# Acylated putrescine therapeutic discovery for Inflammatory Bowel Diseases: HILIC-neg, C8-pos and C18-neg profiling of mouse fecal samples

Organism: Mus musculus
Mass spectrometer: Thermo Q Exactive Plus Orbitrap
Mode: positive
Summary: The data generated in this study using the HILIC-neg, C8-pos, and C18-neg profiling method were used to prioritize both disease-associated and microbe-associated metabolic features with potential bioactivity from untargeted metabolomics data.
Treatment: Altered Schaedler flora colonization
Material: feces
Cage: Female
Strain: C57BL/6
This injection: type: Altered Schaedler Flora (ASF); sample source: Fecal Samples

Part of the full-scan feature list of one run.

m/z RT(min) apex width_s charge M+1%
635.456 4.58 7.7e5 8 1 27
722.505 4.58 5.6e5 4 1 47
314.305 4.59 1.8e6 7 1 22
385.271 4.59 4.3e5 5 1 22
660.942 4.60 7.1e5 5 2 67
363.289 4.60 4.9e5 8 1 24
309.240 4.60 3.4e5 7 - -
497.360 4.60 1.2e6 3 - -
504.306 4.61 5.9e5 4 1 23
366.298 4.61 5.0e5 4 1 26
440.278 4.62 3.3e5 7 - -
630.442 4.62 9.9e5 5 2 73
587.419 4.62 3.8e5 5 - -
586.416 4.63 1.4e6 6 2 63
251.047 4.63 1.4e6 6 1 12
652.455 4.63 6.1e5 5 2 70
564.403 4.64 1.6e6 5 1 20
608.429 4.64 1.3e6 6 2 65
498.865 4.64 5.6e5 6 2 39
439.365 4.64 3.2e5 3 - -
346.331 4.64 3.2e5 4 - -
542.390 4.65 1.4e6 5 2 58
379.284 4.65 5.9e5 3 1 25
573.303 4.65 3.5e5 4 1 34
520.376 4.65 6.5e5 6 1 27
312.253 4.65 5.2e5 4 1 20
564.905 4.65 9.6e5 6 2 35
555.293 4.65 5.8e5 4 1 35
498.364 4.66 1.2e6 7 - -
409.343 4.66 5.0e5 3 1 25
682.954 4.66 7.0e5 5 2 77
520.879 4.66 4.3e5 5 - -
295.227 4.66 3.8e5 5 1 23
391.224 4.66 3.6e5 5 - -
269.247 4.67 5.8e5 8 1 21
443.315 4.67 3.7e5 4 - -
427.321 4.67 1.4e6 4 1 28
261.221 4.68 8.5e5 4 1 24
384.310 4.68 7.1e5 9 - -
685.482 4.68 3.5e5 3 - -
455.193 4.68 3.3e5 5 - -
396.291 4.68 3.3e5 3 - -
229.216 4.68 9.8e5 4 1 18
263.237 4.68 8.8e5 4 1 20
335.258 4.68 7.3e5 4 1 24
345.279 4.68 4.4e5 4 - -
393.222 4.68 4.3e5 4 - -
653.478 4.68 3.9e5 3 - -
298.310 4.68 3.5e5 4 - -
629.515 4.68 3.4e5 2 - -
346.276 4.69 1.7e6 4 1 20
635.467 4.69 1.6e6 3 1 41
360.291 4.69 1.5e6 4 1 21
299.258 4.69 1.0e6 5 - -
630.511 4.69 9.6e5 3 1 45
351.231 4.69 9.1e5 5 1 20
462.357 4.69 7.4e5 5 - -
387.205 4.69 5.5e5 4 1 23
671.537 4.69 4.8e5 3 1 43
452.284 4.69 4.3e5 3 1 23
704.968 4.69 4.1e5 5 2 73
359.295 4.69 4.0e5 4 - -
457.239 4.69 3.8e5 3 1 22
329.249 4.69 3.6e5 3 1 27
634.473 4.69 3.2e5 2 - -
384.259 4.69 3.1e5 7 - -
281.247 4.69 1.5e6 5 1 18
342.212 4.69 4.1e5 6 - -
600.412 4.69 3.8e5 5 2 53
365.246 4.69 3.3e5 5 1 26
321.240 4.69 1.0e6 4 1 24
543.325 4.70 3.3e5 2 - -
332.316 4.70 5.8e5 4 - -
409.331 4.70 4.0e5 3 1 32
557.445 4.70 3.2e5 7 - -
512.415 4.71 1.4e6 8 1 33
275.258 4.71 7.4e5 6 - -
625.501 4.71 5.1e5 3 1 37
427.267 4.71 3.5e5 8 1 26
318.300 4.71 1.8e6 4 1 22
247.242 4.71 6.9e5 4 1 20
363.310 4.71 6.0e5 7 - -
379.238 4.71 5.8e5 4 1 33
478.293 4.72 5.2e5 3 1 39
536.338 4.72 3.4e5 3 1 41
380.337 4.72 1.6e6 7 1 25
336.310 4.72 6.5e5 7 1 22
319.284 4.72 6.4e5 6 - -
667.949 4.72 3.3e5 6 - -
645.465 4.73 4.1e5 4 2 65
623.452 4.73 4.1e5 5 - -
556.387 4.73 3.8e5 6 - -
578.400 4.73 3.4e5 6 1 35
568.341 4.73 3.4e5 7 - -
426.357 4.74 1.9e6 5 1 35
585.398 4.74 4.0e5 4 - -
809.517 4.75 9.5e5 3 1 71
541.332 4.75 6.3e5 4 - -
546.325 4.75 5.2e5 4 1 48
359.244 4.75 3.3e5 5 - -
